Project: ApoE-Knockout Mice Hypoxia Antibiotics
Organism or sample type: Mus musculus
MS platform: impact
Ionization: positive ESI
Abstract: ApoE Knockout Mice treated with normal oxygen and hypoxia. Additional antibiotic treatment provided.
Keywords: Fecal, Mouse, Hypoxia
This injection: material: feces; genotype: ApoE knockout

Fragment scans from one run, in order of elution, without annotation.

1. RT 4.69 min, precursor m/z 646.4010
165.0912 34 / 199.0212 113 / 469.3647 999 / 470.3674 340 / 471.3702 64 / 627.3793 43 / 646.3997 61

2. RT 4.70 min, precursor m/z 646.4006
165.0926 53 / 187.0735 38 / 199.0226 173 / 469.3644 999 / 470.3688 313 / 471.3737 42 / 627.3773 35 / 646.4030 58

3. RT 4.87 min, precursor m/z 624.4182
165.0912 220 / 331.9507 34 / 393.9703 56 / 415.9716 32 / 475.9918 52 / 477.9890 74 / 540.0052 144 / 558.0153 59 / 622.0282 999

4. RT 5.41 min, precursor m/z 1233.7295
90.9760 110 / 126.0569 85 / 138.0555 113 / 144.0688 158 / 186.0772 303 / 204.0851 694 / 366.1392 999 / 367.1392 143 / 544.4906 183 / 591.4334 88

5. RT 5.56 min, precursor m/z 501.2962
127.1099 36 / 184.0758 38 / 189.1299 39 / 208.9274 42 / 264.2624 33 / 278.0680 39 / 283.2523 41 / 461.2545 39 / 491.3203 39 / 501.2950 999

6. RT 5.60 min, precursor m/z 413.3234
135.0893 69 / 159.1204 78 / 165.1192 63 / 260.0434 80 / 271.2106 65 / 349.2146 103 / 366.4151 65 / 369.2299 69 / 413.3226 999

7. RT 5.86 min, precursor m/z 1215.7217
126.0524 111 / 139.0551 69 / 186.0762 406 / 204.0870 688 / 205.0914 126 / 366.1392 999 / 367.1418 203 / 368.1447 72 / 508.4734 76 / 528.1838 65

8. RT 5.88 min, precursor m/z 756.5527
140.0658 41 / 146.9820 141 / 184.0740 999 / 185.0752 48 / 549.4857 110 / 571.4675 47 / 572.4700 40 / 696.4694 36 / 754.5397 47 / 756.5489 77

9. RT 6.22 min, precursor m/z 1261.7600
126.0539 56 / 138.0550 68 / 144.0666 80 / 186.0761 433 / 187.0804 62 / 204.0870 743 / 205.0901 72 / 366.1390 999 / 367.1428 156 / 572.5240 53

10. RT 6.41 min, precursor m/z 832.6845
184.0729 530 / 264.2680 294 / 282.2791 999 / 300.2907 420 / 370.3657 177 / 647.4979 281 / 652.6201 916 / 653.6292 409 / 670.6375 270 / 671.6381 211

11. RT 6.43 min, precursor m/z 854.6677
146.9798 93 / 147.9858 101 / 151.1469 106 / 184.0739 270 / 185.0854 91 / 247.1472 88 / 305.9832 295 / 480.2427 103 / 571.4681 88 / 854.6674 999

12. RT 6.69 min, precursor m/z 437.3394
95.0823 71 / 126.1309 65 / 138.0238 63 / 152.9913 65 / 153.0560 77 / 169.0266 71 / 182.0715 61 / 290.1243 63 / 325.1459 65 / 437.3365 999
